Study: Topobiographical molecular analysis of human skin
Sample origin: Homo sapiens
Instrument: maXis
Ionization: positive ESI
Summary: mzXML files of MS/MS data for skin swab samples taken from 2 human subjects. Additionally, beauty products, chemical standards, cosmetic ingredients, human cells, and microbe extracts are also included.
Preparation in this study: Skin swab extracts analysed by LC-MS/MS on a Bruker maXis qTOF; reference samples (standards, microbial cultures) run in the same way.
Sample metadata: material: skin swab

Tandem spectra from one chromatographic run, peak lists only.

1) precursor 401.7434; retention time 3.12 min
-----
133.086	0.27
188.102	0.08
232.130	0.10
274.135	0.11
283.075	0.09
285.164	0.10
294.221	0.10
296.154	0.17
316.172	0.14
328.173	0.09
331.171	0.10
349.188	0.13
351.210	0.10
360.206	0.10
367.219	0.11
382.217	0.42
382.720	0.25
384.230	0.11
390.736	0.39
391.233	0.24
392.755	0.12
393.210	1.00
393.713	0.38
394.215	0.19
395.227	0.19
395.729	0.18
400.211	0.11
400.241	0.12
-----

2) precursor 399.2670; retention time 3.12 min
-----
102.067	0.10
160.096	0.10
174.071	0.10
241.136	0.10
252.130	0.16
259.122	0.10
274.155	0.10
283.152	0.11
295.692	0.11
318.162	0.10
332.137	0.11
340.172	0.10
345.115	0.11
349.188	0.14
378.708	0.10
382.221	0.35
382.723	0.30
383.221	0.17
384.229	0.16
384.733	0.10
390.733	0.61
391.233	0.15
392.751	0.11
393.211	1.00
393.711	0.20
397.112	0.10
397.184	0.17
397.731	0.17
-----

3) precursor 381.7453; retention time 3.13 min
-----
133.088	0.12
144.076	0.08
174.079	0.09
177.111	0.29
188.105	0.16
195.124	0.08
210.117	0.10
218.097	0.12
227.177	0.09
232.131	0.16
241.136	0.15
243.155	0.12
331.175	0.16
342.211	0.09
343.312	0.08
349.192	0.10
362.222	0.41
362.725	0.28
363.224	0.24
370.738	0.44
371.237	0.11
371.737	0.12
373.213	1.00
373.718	0.23
374.216	0.15
379.209	0.13
379.242	0.12
380.206	0.21
-----

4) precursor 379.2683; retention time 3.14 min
-----
134.070	0.08
177.110	0.12
181.049	0.08
199.125	0.13
208.133	0.09
210.114	0.14
221.139	0.09
243.151	0.11
254.138	0.08
282.123	0.08
321.130	0.09
323.200	0.08
340.210	0.13
351.202	0.18
362.223	0.74
362.726	0.19
363.231	0.10
368.716	0.09
370.738	0.72
371.236	0.27
371.740	0.15
373.214	1.00
373.276	0.08
373.717	0.15
374.220	0.12
375.750	0.09
376.159	0.09
377.722	0.08
-----

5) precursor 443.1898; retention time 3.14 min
-----
101.059	0.05
108.996	0.07
129.054	0.06
133.085	0.13
145.016	0.06
195.110	0.06
195.132	0.07
216.111	0.08
220.130	0.09
221.137	0.07
231.128	0.07
233.078	1.00
234.078	0.15
263.148	0.07
265.164	0.07
296.151	0.11
297.059	0.06
305.147	0.08
311.843	0.06
327.205	0.06
335.186	0.07
349.202	0.06
351.196	0.06
412.248	0.07
423.186	0.07
426.246	0.10
426.748	0.10
441.236	0.08
-----

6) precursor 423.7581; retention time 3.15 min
-----
105.035	0.14
109.052	0.09
133.089	0.22
149.066	0.09
174.086	0.11
177.079	0.09
197.106	0.09
207.068	0.09
219.123	0.09
251.174	0.09
252.126	0.17
274.139	0.11
353.222	0.09
391.199	0.20
404.231	0.22
404.735	0.27
406.258	0.09
407.784	0.11
408.266	0.09
412.743	0.47
413.248	0.14
413.753	0.27
415.224	1.00
415.726	0.62
416.220	0.16
417.245	0.14
419.229	0.12
421.260	0.19
-----

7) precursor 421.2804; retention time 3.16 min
-----
99.044	0.09
133.086	0.08
155.065	0.08
156.077	0.06
172.075	0.06
219.123	0.10
229.139	0.06
243.172	0.06
246.142	0.06
285.165	0.12
327.208	0.06
338.203	0.06
344.676	0.06
347.156	0.10
359.719	0.06
360.210	0.07
404.234	0.43
404.734	0.30
412.747	0.70
413.247	0.42
413.749	0.23
414.770	0.11
415.223	1.00
415.310	0.06
415.726	0.36
416.222	0.10
419.150	0.06
419.224	0.07
-----

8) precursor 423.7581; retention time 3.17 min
-----
131.072	0.07
133.085	0.08
221.149	0.06
222.141	0.05
284.176	0.07
296.149	0.08
298.185	0.05
320.183	0.06
340.174	0.07
349.184	0.09
381.053	0.06
391.196	0.06
393.213	0.07
404.232	0.24
404.736	0.10
405.236	0.10
406.250	0.06
412.744	0.46
413.246	0.24
413.747	0.10
415.223	1.00
415.726	0.46
416.229	0.25
417.238	0.14
417.742	0.07
421.258	0.10
421.761	0.17
-----

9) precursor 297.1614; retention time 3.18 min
-----
85.101	0.10
91.053	0.09
102.071	0.09
103.076	0.08
107.048	0.08
109.103	0.08
125.139	0.11
128.063	0.17
131.054	0.09
133.066	0.20
135.123	0.09
151.067	0.10
155.109	0.09
172.903	0.09
178.078	0.10
191.104	0.10
223.132	0.08
226.186	0.09
233.070	0.08
238.087	0.08
239.237	0.17
257.247	1.00
258.250	0.32
259.130	0.09
275.258	0.53
278.113	0.09
279.137	0.14
282.146	0.09
-----

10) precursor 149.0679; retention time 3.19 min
-----
95.088	0.11
105.034	1.00
106.035	0.14
107.039	0.13
110.011	0.12
119.086	0.14
130.046	0.12
147.053	0.14
-----

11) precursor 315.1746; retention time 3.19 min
-----
103.054	0.11
105.033	0.18
106.064	0.07
107.049	1.00
108.053	0.13
109.072	0.06
111.081	0.07
115.055	0.07
131.052	0.06
133.065	0.75
134.065	0.09
143.107	0.08
149.059	0.31
157.102	0.10
177.091	0.15
177.114	0.07
178.083	0.06
180.097	0.06
191.105	0.07
203.108	0.10
205.158	0.06
211.095	0.06
219.166	0.07
259.167	0.06
263.125	0.06
273.113	0.06
279.138	0.10
297.142	0.08
-----

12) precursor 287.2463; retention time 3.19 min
-----
94.038	0.09
105.033	0.07
105.069	0.08
131.104	0.11
135.117	0.06
141.064	0.06
145.124	0.06
153.132	0.09
155.102	0.07
163.132	0.06
163.149	0.08
163.963	0.06
171.140	0.07
184.169	1.00
185.177	0.09
200.098	0.06
201.184	0.07
207.142	0.07
212.140	0.06
225.087	0.06
240.199	0.07
242.181	0.06
253.083	0.13
270.082	0.07
270.278	0.06
285.107	0.07
285.152	0.08
285.278	0.38
-----

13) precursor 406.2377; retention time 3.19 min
-----
96.046	0.17
133.088	0.26
155.070	0.21
166.093	0.33
168.100	0.15
199.131	0.17
207.119	0.16
209.078	0.21
210.118	0.18
217.120	0.15
221.139	0.33
233.079	0.21
243.160	0.17
371.192	0.17
373.204	0.24
377.668	0.16
387.134	0.16
395.228	1.00
395.729	0.68
396.233	0.20
397.016	0.17
401.290	0.16
403.208	0.21
403.698	0.25
403.737	0.20
404.196	0.25
404.237	0.22
404.725	0.27
-----

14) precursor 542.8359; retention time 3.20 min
-----
133.085	0.21
155.066	0.21
157.087	0.25
181.051	0.55
185.079	0.22
307.184	0.17
337.105	0.37
344.114	0.19
437.239	0.43
479.936	0.16
490.288	0.17
500.997	0.17
507.500	0.32
510.003	0.20
520.263	0.26
523.304	0.34
523.800	0.21
527.171	0.25
531.812	1.00
532.318	0.70
532.821	0.22
534.297	0.74
534.801	0.78
535.298	0.54
539.982	0.21
540.323	0.50
540.834	0.20
541.258	0.22
-----

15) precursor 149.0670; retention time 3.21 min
-----
105.032	1.00
106.005	0.17
106.037	0.16
109.104	0.20
111.046	0.17
121.067	0.17
128.991	0.16
147.113	0.16
-----

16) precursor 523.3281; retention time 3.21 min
-----
101.117	0.39
111.043	0.39
133.085	0.56
137.060	0.39
151.097	0.43
167.035	0.39
172.059	0.43
177.115	0.44
181.048	1.00
185.080	0.84
195.121	0.66
199.058	0.75
210.154	0.48
219.124	0.43
241.073	0.72
281.152	0.59
326.284	0.48
343.100	0.93
404.234	0.41
448.263	0.41
501.790	0.44
507.262	0.41
510.918	0.44
512.776	0.80
518.989	0.64
520.296	0.41
521.307	0.48
521.796	0.43
-----

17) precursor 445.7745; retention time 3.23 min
-----
123.119	0.04
133.086	0.05
165.136	0.04
219.129	0.04
230.123	0.06
232.873	0.04
233.078	1.00
234.084	0.10
274.142	0.04
296.151	0.04
391.194	0.05
411.203	0.04
415.172	0.04
415.247	0.05
426.246	0.10
426.751	0.06
427.288	0.05
434.759	0.16
435.256	0.09
435.761	0.08
436.773	0.05
437.240	0.14
437.731	0.07
438.725	0.08
439.256	0.06
442.889	0.07
443.271	0.07
443.767	0.04
-----

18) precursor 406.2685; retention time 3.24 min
-----
102.069	0.27
124.080	0.23
133.086	0.71
146.100	0.11
155.100	0.53
168.107	0.11
177.112	1.00
178.112	0.10
199.126	0.47
221.138	0.69
233.083	0.17
234.079	0.16
239.069	0.13
243.151	0.28
265.164	0.40
270.186	0.10
283.180	0.15
288.132	0.10
303.176	0.13
309.190	0.14
340.215	0.11
369.189	0.10
383.704	0.13
384.237	0.18
384.733	0.10
387.213	0.13
388.094	0.11
399.726	0.15
-----

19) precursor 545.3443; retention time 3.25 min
-----
113.060	0.12
125.060	0.12
145.143	0.10
151.098	0.10
155.068	0.12
177.108	0.10
181.049	1.00
182.050	0.20
185.079	0.17
195.120	0.09
199.060	0.23
209.084	0.13
233.076	0.34
243.116	0.12
275.091	0.09
301.094	0.09
325.091	0.17
326.097	0.10
337.104	0.43
338.115	0.09
343.103	0.31
404.238	0.14
501.301	0.11
507.492	0.12
523.304	0.11
527.175	0.27
538.500	0.12
542.812	0.14
-----

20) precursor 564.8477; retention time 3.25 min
-----
89.058	0.07
133.087	0.20
177.118	0.09
181.050	0.08
205.050	0.08
233.072	0.07
261.131	0.10
305.158	0.09
315.229	0.07
321.177	0.08
347.169	0.09
366.166	0.10
393.213	0.11
420.239	0.08
437.239	0.11
507.490	0.07
542.730	0.07
545.317	0.15
545.810	0.11
546.313	0.10
553.831	0.33
554.327	0.28
554.832	0.12
556.308	1.00
556.810	0.21
557.310	0.18
562.343	0.46
562.844	0.29
-----

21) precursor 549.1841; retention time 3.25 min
-----
105.035	0.12
107.051	0.14
114.091	0.12
133.970	0.13
137.992	0.13
148.094	0.14
173.130	0.12
177.112	0.46
195.122	0.13
205.150	0.15
234.106	0.15
267.097	0.13
301.078	0.13
316.689	0.13
337.102	1.00
338.111	0.32
382.723	0.17
431.724	0.13
442.753	0.16
499.687	0.14
508.983	0.13
511.358	0.16
519.025	0.13
522.860	0.14
539.215	0.17
541.808	0.14
543.350	0.14
546.314	0.21
-----

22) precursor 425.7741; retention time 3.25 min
-----
123.046	0.10
125.094	0.09
133.087	0.17
173.099	0.09
177.112	0.24
182.158	0.09
199.123	0.17
210.150	0.12
232.130	0.10
251.085	0.10
264.155	0.10
298.173	0.09
307.166	0.11
312.194	0.10
326.163	0.10
394.998	0.12
406.249	0.21
410.970	0.09
414.762	0.17
415.269	0.15
415.764	0.25
417.240	1.00
417.739	0.15
418.258	0.10
420.292	0.10
423.203	0.12
423.275	0.16
424.259	0.14
-----

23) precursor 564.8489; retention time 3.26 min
-----
133.089	0.63
177.107	0.23
195.122	0.23
253.169	0.15
287.152	0.22
305.154	0.26
331.679	0.15
336.166	0.15
352.190	0.15
355.029	0.16
393.214	0.38
409.166	0.21
437.235	0.24
479.130	0.16
481.262	0.19
519.514	0.19
545.312	0.21
553.828	0.27
554.330	0.72
554.835	0.24
556.307	1.00
556.811	0.42
557.316	0.16
557.807	0.30
562.339	0.53
562.843	0.74
563.271	0.20
563.341	0.20
-----

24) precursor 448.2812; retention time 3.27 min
-----
129.057	0.41
133.085	0.53
177.112	0.37
199.123	0.28
233.087	0.27
234.074	0.31
239.146	0.39
241.139	0.29
265.165	0.42
267.156	0.39
273.221	0.33
282.694	0.26
283.169	0.26
285.164	0.41
307.173	0.32
350.205	0.26
367.190	0.39
387.234	0.36
402.238	0.29
404.736	0.26
413.262	0.28
418.716	0.27
426.240	0.37
429.245	0.37
439.254	1.00
446.207	0.33
446.258	0.30
446.733	0.31
-----

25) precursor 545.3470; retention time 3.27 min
-----
99.046	0.12
133.086	0.18
177.113	0.20
181.051	0.24
182.155	0.11
229.074	0.13
233.078	0.46
252.072	0.14
267.055	0.17
283.088	0.11
283.176	0.20
333.161	0.13
335.184	0.15
336.148	0.12
337.105	1.00
338.107	0.29
339.147	0.11
339.979	0.12
342.980	0.12
343.104	0.13
448.262	0.11
469.268	0.17
484.170	0.12
493.762	0.12
510.006	0.28
510.504	0.11
523.282	0.12
542.873	0.14
-----

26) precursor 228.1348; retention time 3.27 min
-----
93.067	0.05
96.958	0.05
105.034	0.28
106.033	0.15
107.082	0.05
109.099	0.05
114.974	0.09
121.071	0.06
125.092	0.06
138.958	0.06
149.060	1.00
150.064	0.09
151.063	0.06
153.088	0.05
153.126	0.04
157.089	0.06
164.118	0.05
179.972	0.05
181.951	0.05
184.100	0.06
186.952	0.06
191.107	0.04
198.076	0.07
209.116	0.05
211.063	0.07
211.095	0.06
212.100	0.05
226.159	0.06
-----

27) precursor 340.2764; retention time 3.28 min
-----
95.049	0.08
100.112	0.26
111.045	0.15
111.064	0.09
112.110	0.10
137.060	0.09
141.115	0.15
155.119	0.10
163.075	1.00
182.153	0.17
199.118	0.09
199.183	0.18
209.161	0.09
210.152	0.49
227.171	0.15
240.821	0.09
276.729	0.29
277.221	0.09
277.243	0.11
277.742	0.10
289.179	0.09
298.290	0.09
307.198	0.10
308.231	0.19
331.251	0.26
334.917	0.10
338.111	0.31
338.204	0.09
-----

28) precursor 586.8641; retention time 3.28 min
-----
133.086	0.25
210.150	0.15
221.146	0.10
243.129	0.10
261.128	0.12
265.172	0.13
305.153	0.30
312.158	0.09
349.184	0.28
352.187	0.10
393.208	0.12
415.253	0.12
437.238	0.19
477.235	0.10
481.258	0.12
526.298	0.10
567.277	0.11
567.329	0.25
567.835	0.13
575.844	0.69
576.348	0.44
576.849	0.26
578.321	1.00
578.826	0.51
579.318	0.24
584.360	0.54
584.859	0.68
585.354	0.27
-----

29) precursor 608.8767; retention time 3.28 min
-----
99.038	0.16
131.072	0.32
133.087	0.29
144.079	0.22
155.072	0.26
175.103	0.16
226.111	0.18
243.118	0.33
287.144	0.23
349.178	0.23
366.135	0.23
393.207	0.38
437.236	0.21
481.261	0.18
586.023	0.17
589.834	0.26
590.353	0.16
597.854	0.74
598.362	0.34
598.860	0.23
600.334	1.00
600.836	0.81
601.328	0.27
601.833	0.25
605.913	0.16
606.371	0.96
606.871	0.57
607.093	0.18
-----

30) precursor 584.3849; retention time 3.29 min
-----
133.085	0.17
165.095	0.10
166.062	0.11
173.075	0.21
177.110	0.12
189.089	0.09
225.112	0.10
239.152	0.14
305.160	0.25
347.165	0.11
349.182	0.19
393.134	0.10
393.211	0.16
399.734	0.12
411.732	0.09
425.168	0.10
437.228	0.13
481.257	0.30
567.330	0.10
567.831	0.30
575.844	1.00
576.348	0.36
576.513	0.11
576.852	0.27
578.321	0.82
578.821	0.39
579.316	0.22
582.417	0.17
-----

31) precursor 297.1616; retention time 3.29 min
-----
93.073	0.07
105.032	0.06
107.050	0.18
109.100	0.11
121.039	0.07
123.119	0.07
125.056	0.07
131.107	0.06
139.151	0.07
141.099	0.06
177.124	0.07
181.118	0.07
191.172	0.08
192.147	0.07
203.075	0.06
219.217	0.07
239.236	0.21
245.114	0.07
250.081	0.07
250.138	0.07
254.160	0.08
257.248	1.00
258.247	0.12
261.149	0.07
269.249	0.06
275.259	0.37
279.139	0.15
289.263	0.06
-----

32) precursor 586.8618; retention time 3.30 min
-----
133.087	0.26
177.112	0.18
199.100	0.19
217.109	0.13
261.129	0.20
323.186	0.15
341.215	0.14
349.182	0.20
393.204	0.18
419.225	0.18
433.200	0.16
437.234	0.18
449.767	0.12
481.258	0.22
507.281	0.15
525.284	0.15
567.330	0.36
567.822	0.22
575.841	0.70
576.344	0.76
576.842	0.39
578.320	1.00
578.825	0.19
579.321	0.38
584.356	0.81
584.859	0.65
585.263	0.23
585.359	0.31
-----

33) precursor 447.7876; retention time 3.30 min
-----
128.067	0.17
177.111	0.23
184.105	0.15
201.123	0.22
210.118	0.19
220.112	0.22
221.187	0.15
224.133	0.18
243.150	0.16
258.115	0.16
333.685	0.17
342.215	0.16
406.265	0.19
413.246	0.17
424.812	0.17
427.270	0.17
428.266	0.32
428.760	0.25
434.894	0.16
436.772	0.75
437.273	0.39
437.781	0.17
438.242	0.22
439.255	1.00
439.758	0.28
440.254	0.27
445.284	0.34
446.280	0.29
-----

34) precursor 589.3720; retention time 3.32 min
-----
133.086	0.70
177.114	0.40
195.124	0.20
254.147	0.16
267.130	0.15
279.148	0.15
326.155	0.16
347.706	0.15
349.192	0.18
382.212	0.25
415.257	0.16
437.242	0.18
470.242	0.15
492.787	0.22
507.302	0.16
565.274	0.25
567.836	0.23
575.316	0.15
578.325	0.80
578.819	0.42
579.319	0.18
581.681	0.18
582.878	0.16
583.331	0.16
586.305	0.36
586.832	1.00
587.340	0.90
587.831	0.51
-----

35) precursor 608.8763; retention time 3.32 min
-----
111.044	0.13
113.060	0.13
133.084	0.31
217.098	0.13
221.137	0.13
243.120	0.24
261.134	0.25
287.149	0.13
305.154	0.15
349.178	0.31
367.211	0.11
393.210	0.22
481.256	0.12
505.253	0.15
589.344	0.22
591.294	0.12
597.856	0.61
598.359	0.52
598.863	0.25
599.353	0.12
600.330	1.00
600.832	0.42
601.335	0.29
601.827	0.15
602.347	0.15
606.369	0.68
606.872	0.51
607.370	0.37
-----

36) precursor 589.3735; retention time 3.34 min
-----
111.045	0.45
121.067	0.34
133.086	1.00
137.059	0.32
163.078	0.45
175.092	0.39
221.134	0.30
243.130	0.32
265.165	0.35
283.171	0.35
287.151	0.48
298.145	0.25
307.169	0.25
327.203	0.29
365.138	0.43
405.150	0.28
426.748	0.41
479.270	0.27
485.277	0.27
557.216	0.27
557.807	0.26
568.327	0.36
578.324	0.35
582.837	0.45
583.360	0.26
586.826	0.52
587.332	0.45
587.856	0.34
-----

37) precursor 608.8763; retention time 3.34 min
-----
111.044	0.14
133.085	0.44
155.068	0.13
177.112	0.22
239.151	0.14
287.150	0.24
295.115	0.15
305.159	0.19
309.134	0.13
313.094	0.13
337.116	0.17
349.184	0.20
375.206	0.16
391.203	0.19
393.203	0.19
481.264	0.25
528.663	0.16
589.337	0.16
597.857	0.57
598.356	0.51
598.861	0.28
599.859	0.16
600.332	0.63
600.834	0.45
601.339	0.14
606.371	1.00
606.870	0.75
607.373	0.65
-----

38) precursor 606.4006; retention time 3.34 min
-----
102.069	0.16
133.086	0.86
153.036	0.14
156.068	0.16
175.074	0.14
219.121	0.22
243.119	0.18
253.140	0.16
305.158	0.20
337.104	0.18
349.187	0.25
393.209	0.43
437.231	0.26
481.258	0.16
482.251	0.16
525.283	0.16
544.746	0.15
549.294	0.18
589.344	0.36
597.857	1.00
598.354	0.75
598.859	0.26
600.331	0.65
600.411	0.20
600.832	0.36
601.328	0.22
604.413	0.17
604.862	0.27
-----

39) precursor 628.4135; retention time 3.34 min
-----
137.027	0.22
158.090	0.23
168.067	0.22
173.078	0.22
209.081	0.38
210.146	0.39
236.090	0.26
239.138	0.24
245.104	0.22
269.159	0.28
338.094	0.24
351.214	0.30
393.208	0.57
414.131	0.22
433.154	0.22
437.228	0.29
442.816	0.24
473.680	0.24
481.257	0.26
619.865	0.92
620.366	0.29
620.882	0.50
621.365	0.22
622.355	1.00
622.408	0.29
622.843	0.40
626.346	0.29
626.814	0.27
-----

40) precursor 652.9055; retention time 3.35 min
-----
133.087	0.23
217.108	0.10
243.119	0.09
254.116	0.07
261.132	0.11
287.152	0.09
288.152	0.09
331.177	0.09
337.104	0.16
339.173	0.07
459.222	0.08
481.255	0.07
496.798	0.07
525.301	0.08
628.887	0.12
630.819	0.09
636.384	0.08
641.882	0.35
642.388	0.19
642.881	0.11
644.359	0.43
644.871	0.22
645.368	0.15
650.306	0.10
650.393	1.00
650.899	0.69
651.315	0.08
651.399	0.27
-----

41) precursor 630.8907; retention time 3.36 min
-----
111.043	0.12
133.086	0.40
139.073	0.09
177.112	0.21
195.120	0.13
217.101	0.11
258.128	0.10
261.129	0.16
287.147	0.11
327.207	0.12
349.186	0.10
365.129	0.12
393.208	0.12
437.239	0.21
481.262	0.29
609.304	0.12
611.353	0.20
612.359	0.18
619.870	0.34
620.373	0.29
620.871	0.16
622.348	0.47
622.851	0.29
623.363	0.13
628.385	0.63
628.886	1.00
629.318	0.11
629.386	0.45
-----

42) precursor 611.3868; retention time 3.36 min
-----
111.043	0.21
133.085	1.00
155.070	0.18
181.054	0.24
195.121	0.22
228.132	0.18
243.125	0.24
340.672	0.18
343.850	0.18
378.120	0.17
383.221	0.18
404.742	0.19
525.271	0.24
536.315	0.25
538.800	0.19
567.325	0.51
568.332	0.32
589.340	0.25
590.373	0.18
595.645	0.22
600.334	0.47
600.835	0.21
602.343	0.18
608.127	0.20
608.845	0.60
609.268	0.18
609.350	0.52
609.857	0.32
-----

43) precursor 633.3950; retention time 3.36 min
-----
111.045	0.08
133.085	0.13
217.110	0.07
221.136	0.05
261.128	0.05
287.145	0.05
331.174	0.04
349.181	0.06
365.139	0.06
393.208	0.09
434.201	0.06
437.236	0.13
459.224	0.06
461.223	0.07
503.252	0.08
521.251	0.05
525.288	0.08
565.282	0.05
622.348	0.44
622.848	0.22
623.351	0.15
624.359	0.05
629.887	0.05
630.331	0.13
630.861	0.85
631.360	1.00
631.863	0.27
-----

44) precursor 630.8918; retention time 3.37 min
-----
95.052	0.08
113.059	0.07
129.104	0.08
133.085	0.23
177.112	0.08
261.130	0.07
287.154	0.09
305.159	0.12
367.204	0.07
393.216	0.13
419.232	0.08
437.234	0.14
481.259	0.08
569.308	0.07
587.312	0.08
608.323	0.07
611.353	0.13
611.850	0.07
619.871	0.44
620.372	0.35
620.869	0.15
621.376	0.17
622.347	0.42
622.855	0.26
623.346	0.09
628.383	1.00
628.885	0.83
629.386	0.41
-----

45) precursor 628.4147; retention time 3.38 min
-----
133.086	0.49
167.071	0.27
177.108	0.36
178.057	0.22
199.098	0.23
217.102	0.17
261.134	0.34
287.152	0.22
305.156	0.27
365.133	0.27
367.213	0.17
384.117	0.17
393.212	0.48
437.235	0.40
481.260	0.41
537.785	0.18
565.274	0.18
602.990	0.17
611.362	0.27
611.848	0.25
619.871	0.96
620.371	1.00
620.867	0.39
622.351	0.79
622.849	0.27
623.347	0.41
626.343	0.32
626.439	0.32
-----

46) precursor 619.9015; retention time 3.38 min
-----
91.049	0.35
133.086	0.32
133.106	0.39
155.070	0.32
167.076	0.48
177.110	0.32
180.081	0.33
183.060	0.36
199.095	0.54
225.069	0.38
243.117	0.39
257.059	0.38
293.104	0.33
301.071	0.39
307.146	0.33
382.980	0.33
411.248	0.35
481.261	0.41
507.338	0.33
551.818	0.33
557.817	0.35
565.274	0.36
579.894	0.42
600.390	0.33
611.352	0.83
611.860	1.00
612.862	0.36
618.369	0.46
-----

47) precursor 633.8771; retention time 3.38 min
-----
113.059	0.10
131.077	0.10
133.085	0.25
135.074	0.11
179.101	0.10
208.139	0.12
217.103	0.11
229.153	0.11
252.132	0.10
349.179	0.11
393.204	0.16
437.238	0.17
459.227	0.11
470.785	0.10
481.262	0.34
525.282	0.11
545.907	0.11
593.938	0.11
622.342	0.77
622.846	0.36
623.350	0.25
623.843	0.12
630.330	0.40
630.859	0.98
631.089	0.10
631.362	1.00
631.862	0.24
632.362	0.20
-----

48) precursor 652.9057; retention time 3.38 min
-----
133.086	0.35
134.094	0.21
137.059	0.23
140.086	0.18
155.070	0.29
179.069	0.18
205.058	0.23
287.146	0.21
337.103	0.24
341.150	0.29
375.205	0.25
437.234	0.30
447.228	0.23
481.267	0.28
482.273	0.21
565.270	0.18
633.372	0.21
637.362	0.18
641.878	1.00
642.382	0.46
642.800	0.18
642.885	0.41
644.361	0.54
644.863	0.22
645.367	0.38
650.397	0.98
650.896	0.92
651.403	0.90
-----

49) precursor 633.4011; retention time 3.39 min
-----
111.044	0.18
117.097	0.11
133.085	0.25
175.095	0.14
195.122	0.12
199.087	0.11
205.093	0.11
207.148	0.13
210.158	0.11
221.105	0.15
261.137	0.15
311.218	0.12
381.185	0.14
437.232	0.13
448.257	0.16
481.270	0.17
502.290	0.12
554.656	0.13
611.351	0.17
621.387	0.18
622.349	0.19
622.846	0.17
625.095	0.12
629.891	0.13
630.337	0.39
630.857	0.55
631.360	1.00
631.862	0.49
-----

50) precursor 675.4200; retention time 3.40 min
-----
133.085	0.49
199.103	0.17
217.100	0.19
287.148	0.18
305.158	0.26
313.088	0.34
314.095	0.19
323.146	0.24
343.104	0.20
365.133	0.22
405.226	0.19
437.245	0.20
471.191	0.18
481.264	0.21
569.321	0.17
621.352	0.20
655.379	0.26
663.898	0.73
664.394	0.29
664.889	0.22
666.367	0.29
666.864	0.28
667.379	0.27
672.411	1.00
672.483	0.24
672.909	0.76
673.411	0.40
673.911	0.38
-----

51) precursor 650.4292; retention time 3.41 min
-----
99.045	0.14
113.059	0.20
131.077	0.13
133.085	0.32
134.090	0.17
177.114	0.32
193.104	0.15
287.147	0.17
337.104	0.32
349.189	0.38
352.208	0.15
375.199	0.18
393.214	0.26
394.208	0.13
437.250	0.35
481.258	0.24
482.264	0.14
490.745	0.13
578.014	0.13
585.711	0.13
614.941	0.15
633.376	0.13
633.859	0.20
641.884	1.00
642.385	0.41
642.887	0.23
644.358	0.62
644.860	0.51
-----
